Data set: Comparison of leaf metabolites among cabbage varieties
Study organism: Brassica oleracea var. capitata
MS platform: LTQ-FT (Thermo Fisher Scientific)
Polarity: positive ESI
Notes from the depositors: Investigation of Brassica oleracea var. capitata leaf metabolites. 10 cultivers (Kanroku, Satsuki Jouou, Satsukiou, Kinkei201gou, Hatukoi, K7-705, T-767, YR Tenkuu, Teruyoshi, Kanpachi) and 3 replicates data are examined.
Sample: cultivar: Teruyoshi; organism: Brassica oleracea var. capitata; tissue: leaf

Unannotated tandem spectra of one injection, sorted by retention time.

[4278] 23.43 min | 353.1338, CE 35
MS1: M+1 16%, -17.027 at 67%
129.1639 118
335.9797 999

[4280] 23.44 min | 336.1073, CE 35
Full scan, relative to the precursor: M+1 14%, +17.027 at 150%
160.1007 999

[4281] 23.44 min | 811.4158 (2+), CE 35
666.1787 121
680.2910 666
681.3636 48
722.7474 116
727.9725 58
736.7058 999
737.4612 272
788.2602 211
789.0169 77
793.7600 86
801.9992 52
1065.5305 57
1066.5179 77
1164.5532 119
1165.6439 137
1166.6127 60
1222.5725 79

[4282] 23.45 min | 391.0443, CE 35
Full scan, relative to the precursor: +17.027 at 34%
130.1402 999
149.1174 504
162.0640 374
167.0938 75
260.8806 46
278.7678 65
310.1192 44
310.8016 689
373.2980 49
374.2300 77

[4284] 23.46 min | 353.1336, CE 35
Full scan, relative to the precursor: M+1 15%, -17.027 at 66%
130.1272 45
147.1164 130
207.1300 54
308.1058 110
318.2437 43
335.2770 304
336.1888 999

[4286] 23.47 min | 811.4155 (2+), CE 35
665.8105 60
666.5274 106
680.0999 557
680.9251 140
722.3802 71
722.9865 101
727.7292 57
736.3036 549
737.0807 999
788.2078 207
789.0378 50
793.4911 148
801.8027 68
1065.5160 75
1066.5312 86
1164.5154 194
1165.5901 173
1166.5547 54
1221.5411 65
1222.6270 70

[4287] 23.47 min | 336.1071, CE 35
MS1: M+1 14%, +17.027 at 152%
160.0884 999

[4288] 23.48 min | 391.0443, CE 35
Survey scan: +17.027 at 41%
130.1329 999
149.0686 926
162.1138 269
167.0237 259
231.1800 43
245.2104 90
260.3025 64
279.0833 204
311.1967 192
322.2693 49
331.3343 53
350.0489 47
372.3772 80
373.3351 195
382.1440 70

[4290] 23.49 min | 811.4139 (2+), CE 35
666.1787 133
680.1541 589
681.0067 143
722.6979 148
723.4278 48
727.6362 48
736.3096 493
737.0424 999
788.2093 229
788.9463 63
793.6176 108
801.7092 67
1065.4938 56
1066.5198 78
1164.4924 154
1165.5479 154
1166.6565 52
1221.7596 53
1222.6218 69

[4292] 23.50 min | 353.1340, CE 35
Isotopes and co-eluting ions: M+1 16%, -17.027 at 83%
155.0562 73
161.1285 93
179.1014 44
206.2186 45
207.1714 60
298.7034 63
307.3796 102
308.1010 513
318.1347 104
321.2232 43
334.1001 58
335.1690 387
336.0754 999
337.0400 64
337.9507 48

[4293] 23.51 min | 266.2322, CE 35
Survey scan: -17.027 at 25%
166.1799 88
167.0719 47
174.1565 101
201.9941 542
203.1579 58
223.0621 46
237.9538 999
249.1088 751
249.9442 59
250.9974 284

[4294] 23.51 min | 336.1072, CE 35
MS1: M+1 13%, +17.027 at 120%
160.1679 999

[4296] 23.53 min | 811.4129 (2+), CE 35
666.1304 130
680.1356 480
681.0599 65
722.6505 111
736.5975 999
737.3938 168
787.8451 109
788.5682 138
793.1351 57
794.1331 44
994.4429 47
1065.5021 69
1164.5605 158
1165.5808 89
1221.5818 70
1222.5416 52

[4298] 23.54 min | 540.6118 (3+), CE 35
218.1611 209
296.2223 221
310.0251 299
322.4097 214
327.2862 156
378.1470 592
411.1791 161
412.0296 194
427.1328 192
471.8513 255
476.3213 397
497.5724 999
505.0504 176
505.9905 146
508.1381 462
522.7980 348
555.5076 370
626.1940 397
657.3136 399
680.1710 447
718.4036 220
736.4349 183

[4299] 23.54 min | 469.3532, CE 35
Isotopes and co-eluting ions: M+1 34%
146.1771 169
236.8977 51
289.1795 151
294.0972 88
321.1983 73
338.7615 158
340.0959 999
353.8952 68
389.0161 759
390.0764 137
394.0365 207
405.0609 104
424.2303 357
428.3046 130
434.0623 53
438.3587 110
441.1326 75
445.9676 94
447.9209 212
451.0714 315
452.0765 879
453.1729 141

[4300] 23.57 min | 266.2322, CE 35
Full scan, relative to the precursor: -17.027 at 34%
166.1110 142
167.1113 82
174.0159 51
175.1772 41
192.0666 52
202.1079 728
203.0910 41
222.8549 48
238.0277 999
250.2081 97
250.9878 313

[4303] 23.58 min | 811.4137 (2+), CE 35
666.1005 116
666.9954 50
679.7809 199
680.4534 476
681.4496 42
722.4207 47
723.1544 139
727.7552 54
728.5745 43
736.0905 47
736.7504 999
737.5273 242
788.2224 194
789.0318 95
793.1097 69
793.8985 55
801.7708 49
1065.4580 60
1066.5253 59
1164.5234 138
1165.5325 164
1222.6973 78

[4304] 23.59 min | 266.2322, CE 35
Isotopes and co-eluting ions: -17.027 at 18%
166.0824 122
166.9835 42
174.1128 65
202.0578 538
222.9671 72
237.9923 999
248.2509 97
249.1453 133
250.0711 66
250.9893 271

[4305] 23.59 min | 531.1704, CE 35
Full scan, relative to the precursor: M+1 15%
175.0529 134
207.1583 999
351.1196 320
369.0958 912

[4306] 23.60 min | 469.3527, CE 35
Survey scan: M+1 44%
171.8257 122
242.2774 72
280.1295 56
294.9245 82
298.3496 112
310.9411 60
328.9707 56
340.0657 999
347.3867 103
355.3400 81
377.2113 83
382.9673 160
389.1784 288
393.1665 197
400.2153 178
413.0489 96
420.3303 74
421.8689 166
422.9283 219
451.2061 610
458.4183 127
459.7781 501

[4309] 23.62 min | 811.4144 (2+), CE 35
666.4304 66
680.1899 440
681.0157 105
723.0744 91
736.9035 999
788.2228 142
789.1469 47
793.7862 70
1066.4875 59
1164.4519 76
1165.5198 137
1166.5415 41
1222.6321 67

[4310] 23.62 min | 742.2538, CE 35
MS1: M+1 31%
338.9191 194
367.3436 205
500.8698 999
533.6045 283
538.0191 374
579.5361 154
580.2018 155
587.9691 141
600.4256 184
606.2272 808
607.2996 205
618.3395 163
625.5035 258
638.4461 300
642.4691 210
645.8001 116
664.4871 174
679.8702 242
686.9872 175
704.6763 300
723.4788 312
724.3923 177

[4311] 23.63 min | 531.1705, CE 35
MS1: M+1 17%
175.1292 144
207.2011 999
351.0581 373
369.1061 925

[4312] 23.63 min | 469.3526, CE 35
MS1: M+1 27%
300.1051 63
307.3834 62
325.8333 63
340.1320 999
343.1662 58
350.0768 45
388.2370 130
404.9704 59
407.0490 70
408.9282 94
412.7468 57
420.7794 73
421.9781 49
422.9041 44
433.1566 48
439.0011 42
451.0844 284
452.0191 68
454.1575 44

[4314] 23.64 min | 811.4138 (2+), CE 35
666.1587 134
679.8312 252
680.4598 298
722.7487 113
728.2220 50
736.6016 999
737.4017 175
788.1896 185
789.1076 62
793.2221 65
801.8202 72
1065.4902 56
1066.5104 54
1164.5698 155
1165.5579 104
1221.5289 56
1222.6086 48

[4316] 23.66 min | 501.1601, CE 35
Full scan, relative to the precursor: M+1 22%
177.0740 999
321.0603 286
339.0068 939

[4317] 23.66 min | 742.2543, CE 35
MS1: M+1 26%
251.2209 77
321.1279 333
409.1975 337
471.2148 92
501.2422 514
512.4827 466
523.5723 229
536.5577 616
551.0472 735
563.6796 313
579.6536 539
600.5302 215
606.4289 87
625.3135 327
644.3721 221
676.1368 164
682.4551 127
684.0979 88
706.4763 186
707.1248 999
711.5625 524
724.1891 968

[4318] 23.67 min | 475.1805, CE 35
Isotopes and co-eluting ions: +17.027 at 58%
181.0585 234
195.0823 525
224.2021 162
263.0567 228
269.2650 310
278.9304 160
287.1625 141
299.2180 213
300.9905 223
346.1629 416
346.9625 196
358.4411 158
383.0415 132
390.2708 247
411.1775 251
416.1628 559
429.0599 556
430.3484 372
444.9666 136
457.0433 999
460.3587 174
466.7712 267

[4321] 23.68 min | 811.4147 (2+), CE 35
666.2114 128
680.1624 470
681.0809 140
723.0945 133
736.3222 288
737.0036 999
737.9030 49
788.2184 244
788.9738 70
793.5725 115
794.4051 42
801.7285 44
995.4402 40
1065.4705 75
1066.5491 60
1164.4840 101
1165.5664 168
1166.6653 53
1221.5878 49
1222.5544 86

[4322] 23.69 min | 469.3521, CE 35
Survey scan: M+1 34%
186.1007 83
191.1784 83
222.9814 199
261.1727 72
286.7932 276
306.7820 72
307.9381 117
325.3016 73
335.2836 104
339.9639 999
369.3613 137
397.2489 173
407.3954 70
408.6726 66
415.3094 75
423.1367 185
425.3094 69
428.2276 103
443.3294 269
450.2558 68
451.1348 799
455.0868 94

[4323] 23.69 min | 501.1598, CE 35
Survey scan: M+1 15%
145.1411 56
177.0572 999
321.1608 274
339.0515 953

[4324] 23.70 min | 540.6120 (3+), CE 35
208.2454 170
242.3173 241
248.4343 222
314.7836 271
330.3722 88
378.0969 569
382.0400 189
400.3702 345
409.2097 86
414.7755 138
440.9962 460
442.2574 250
466.1057 148
491.2217 460
513.1606 395
520.6990 153
522.7419 541
556.0514 88
679.8774 999
810.3141 118

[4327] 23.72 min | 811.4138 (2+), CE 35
666.1293 117
680.0911 483
680.8873 89
722.3630 56
722.9990 91
736.6127 999
737.4714 231
788.1617 191
793.6551 75
801.8137 44
1065.6160 67
1164.4646 135
1165.5466 120
1166.5305 52
1221.5725 56
1222.5162 46

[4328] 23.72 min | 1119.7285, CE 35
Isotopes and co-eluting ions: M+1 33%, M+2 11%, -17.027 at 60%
810.7405 999
895.1882 260
957.2073 177
992.4659 902
1009.9504 192
1028.8306 135
1063.8783 259
1070.9294 535
1092.6410 77

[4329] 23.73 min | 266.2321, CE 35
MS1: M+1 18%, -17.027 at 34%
166.0716 101
167.1938 52
174.0113 87
202.0326 705
238.0087 999
239.0332 43
248.0057 62
249.0170 427
250.1149 104
251.0014 238

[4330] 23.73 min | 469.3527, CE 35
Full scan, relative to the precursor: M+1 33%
179.2268 180
287.2430 192
288.1483 111
300.7759 140
307.2691 89
313.1849 109
320.1637 65
340.0458 999
347.3252 169
347.9799 103
352.1280 62
355.3265 97
356.8418 151
388.7437 186
425.3422 148
432.9008 121
434.0314 218
437.3025 214
441.2035 66
451.3061 731
452.1794 311
460.0616 65

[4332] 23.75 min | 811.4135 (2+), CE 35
308.2768 40
665.7813 52
666.4435 104
680.1408 608
680.9399 116
722.3297 73
723.1169 102
736.3154 555
737.0113 999
738.0287 46
788.2053 236
788.9434 74
793.5515 79
801.6613 70
994.4368 44
1065.4523 77
1066.4961 64
1164.5447 168
1165.5729 189
1166.5017 58
1221.5757 63
1222.5923 66

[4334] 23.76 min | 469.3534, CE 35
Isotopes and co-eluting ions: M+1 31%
190.1930 63
236.8172 66
287.2245 61
295.1132 49
323.0190 97
332.9550 90
339.0197 165
340.1414 959
371.3312 96
406.3335 110
412.4029 99
413.0240 72
418.9727 85
422.9102 57
424.9704 231
433.2041 183
434.3208 121
451.2841 999
452.4597 108
454.1739 101
458.9733 130
460.7840 121

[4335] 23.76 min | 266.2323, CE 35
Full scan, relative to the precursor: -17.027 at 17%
166.0932 121
167.0887 63
174.0751 41
202.0008 684
223.0777 99
238.0195 999
248.2629 109
249.1868 154
250.0275 93
251.0420 313

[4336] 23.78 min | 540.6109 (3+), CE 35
193.3549 187
313.3145 63
335.0336 680
347.2693 157
361.4904 272
398.9973 337
484.6226 234
493.9573 130
504.6559 799
512.2824 460
522.2085 104
523.0073 999
523.6907 677
530.9755 257
808.6354 206

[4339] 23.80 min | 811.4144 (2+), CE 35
666.1321 138
679.7735 255
680.4912 486
722.6859 170
723.5211 45
728.3173 66
736.3207 527
737.0195 999
788.2072 231
788.9138 60
792.9639 45
793.7441 93
801.8067 40
1065.4799 55
1066.4561 73
1164.5800 185
1165.6069 200
1166.6187 62
1221.5724 54
1222.6212 72

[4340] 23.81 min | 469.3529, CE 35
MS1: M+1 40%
184.2201 169
185.2044 96
340.0701 78
370.4158 69
373.6560 45
422.9284 49
451.3181 999

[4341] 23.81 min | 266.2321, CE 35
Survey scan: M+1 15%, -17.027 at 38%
166.0894 135
167.0325 83
174.0840 128
202.0245 647
237.9356 999
243.1057 57
248.1080 115
249.0376 145
249.9984 57
250.9639 296

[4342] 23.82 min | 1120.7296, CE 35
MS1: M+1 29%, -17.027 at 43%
409.3810 305
459.4204 306
555.0288 181
609.2363 362
653.8754 249
658.3197 532
666.0317 409
667.4743 365
758.3593 175
765.5337 351
768.4464 243
778.2734 461
877.9545 186
879.8059 542
889.7473 316
970.0126 490
990.0981 999
1007.3291 171
1010.5210 230
1046.6744 249
1049.6578 214
1093.5044 684

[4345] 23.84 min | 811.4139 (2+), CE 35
666.1190 131
680.1038 426
680.9443 108
722.6857 130
727.7739 52
736.6205 999
737.4536 193
788.2235 182
789.0076 42
793.1080 80
794.0266 51
994.4895 48
1065.5518 61
1066.4158 40
1164.5208 143
1165.6301 92
1221.6047 52
1222.5931 41

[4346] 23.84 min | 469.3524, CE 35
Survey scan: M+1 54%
184.1841 163
190.0896 51
310.1577 68
340.1991 160
388.4180 81
422.9519 51
451.1366 999
454.3115 115

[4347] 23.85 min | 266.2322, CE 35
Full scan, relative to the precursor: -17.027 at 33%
166.0907 92
167.0024 78
173.9845 91
201.9518 677
223.1313 77
223.9488 42
225.1557 46
237.9726 999
239.0172 52
248.7617 156
250.0187 49
251.0338 301

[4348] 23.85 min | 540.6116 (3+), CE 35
294.3878 360
359.4930 243
368.0457 247
375.8210 637
398.2444 70
405.1545 247
414.3652 772
423.6520 299
464.1315 357
489.8569 696
497.4205 519
511.4426 209
522.4495 250
533.0886 384
586.5376 397
626.2028 107
643.5180 380
718.9703 577
736.3475 705
737.1104 999
767.5449 625
807.6314 581

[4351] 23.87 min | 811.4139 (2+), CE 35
666.1516 117
680.1423 518
680.9765 112
722.6047 114
736.6401 999
737.4362 228
787.8000 74
788.5139 169
793.2087 56
794.1169 45
802.1313 42
1065.4434 82
1066.4995 54
1164.5460 132
1165.5486 141
1221.7410 71
1222.5428 53

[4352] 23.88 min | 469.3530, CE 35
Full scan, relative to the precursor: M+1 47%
184.1649 173
283.2059 49
310.1345 226
320.9642 73
340.1549 227
370.3119 65
370.9655 45
395.9775 42
398.9041 111
406.7471 83
413.0704 42
428.9279 61
441.3385 47
451.2277 999
452.2704 74

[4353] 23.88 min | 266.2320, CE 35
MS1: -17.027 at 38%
166.1636 138
167.1458 44
174.0657 65
202.0407 444
237.9505 999
238.9541 50
247.9916 78
249.0158 185
250.1301 75
251.0286 282

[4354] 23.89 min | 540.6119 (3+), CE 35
235.2858 89
261.5786 62
306.2551 70
389.5325 61
406.2649 70
410.8282 407
421.9449 154
443.0471 176
470.0862 84
482.0253 67
489.7283 199
495.2238 62
497.6970 160
510.7420 215
521.8321 105
522.5300 63
523.5703 200
525.5441 261
650.1408 148
736.3476 999
870.3801 140
965.9700 104

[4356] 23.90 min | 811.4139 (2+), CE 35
666.1483 184
666.9420 45
680.1665 618
681.0528 94
722.6586 153
727.6285 48
736.2850 586
737.0322 999
787.8066 64
788.5739 224
792.7818 50
793.6266 130
801.7063 41
994.5314 42
1065.5416 71
1066.5784 103
1164.4728 179
1165.5769 151
1166.5127 49
1221.6399 84
1222.6475 56

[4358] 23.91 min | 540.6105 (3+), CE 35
207.7847 353
221.2175 95
232.3802 96
325.8326 92
377.8912 127
404.8921 273
409.3629 477
432.3253 75
478.9928 119
481.1393 158
484.7191 105
504.6266 211
512.2355 133
523.5162 97
525.2404 389
528.8027 106
533.0855 372
555.2269 222
558.4698 71
587.7844 65
736.2146 999
784.3329 84

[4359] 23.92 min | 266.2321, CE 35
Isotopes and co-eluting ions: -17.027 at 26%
166.1149 82
166.9485 112
174.1640 113
202.0745 544
203.1451 45
222.8145 103
238.0359 999
248.1705 111
249.1877 262
250.7888 395

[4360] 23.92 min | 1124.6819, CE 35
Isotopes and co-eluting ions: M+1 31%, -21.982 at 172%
994.5815 54
995.6647 67
1065.6432 789
1066.6234 999
1105.6370 177
1106.6259 259

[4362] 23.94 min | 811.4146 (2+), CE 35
666.2584 137
680.1391 438
680.9831 170
722.6060 92
728.5829 53
736.6566 999
737.4886 341
787.7823 65
788.4951 139
793.3242 74
794.1401 51
995.6414 48
1065.3669 44
1066.4545 63
1164.5778 121
1165.6178 192
1166.6801 61
1222.6188 67

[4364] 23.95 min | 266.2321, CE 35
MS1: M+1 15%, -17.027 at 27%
166.1784 91
167.0110 83
173.9793 66
201.9967 501
222.8786 50
238.0048 999
248.2308 49
249.0706 52
250.9656 288

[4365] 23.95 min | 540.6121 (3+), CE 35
241.2150 397
274.0862 449
378.2076 388
385.0571 192
387.4570 496
408.1574 999
419.1338 290
427.2795 234
440.2360 427
461.0714 329
469.1441 211
473.1534 401
496.4225 594
504.9210 434
511.0748 407
520.2540 232
523.0098 390
728.1198 220
736.2381 644
868.4536 378
1013.8287 601
1152.8845 303

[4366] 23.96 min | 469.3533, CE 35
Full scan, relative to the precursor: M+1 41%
184.1407 90
264.8409 44
310.1091 999
340.1351 511
350.8629 116
354.7220 41
358.9233 41
379.2596 57
400.4436 41
404.8842 40
410.1250 80
411.1919 93
419.8174 273
421.9194 42
422.9967 182
431.1402 52
433.7231 62
434.9733 41
441.1692 46
450.7586 221
451.3991 66
452.9824 45

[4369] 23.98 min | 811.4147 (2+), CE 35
665.8027 78
666.5211 72
680.0757 472
680.9982 97
722.7495 122
727.8102 47
736.6251 999
737.4683 194
788.2219 181
793.2367 68
794.0500 45
1065.5354 62
1164.4996 146
1165.5162 112
1221.5994 59
1222.5776 48

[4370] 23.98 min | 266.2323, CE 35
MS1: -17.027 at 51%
166.0546 118
167.0852 78
174.1150 78
201.9510 488
224.9626 42
230.2039 44
238.0489 999
249.2168 170
251.0353 280

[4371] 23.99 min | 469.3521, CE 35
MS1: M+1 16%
183.8183 88
185.1136 103
284.1055 252
310.0920 999
311.0097 127
334.2035 78
339.9810 688
354.1392 155
374.8326 44
394.2349 69
396.1492 185
404.7807 76
413.0854 571
427.7451 60
437.2718 120
451.3024 660
452.4684 154
460.1648 94
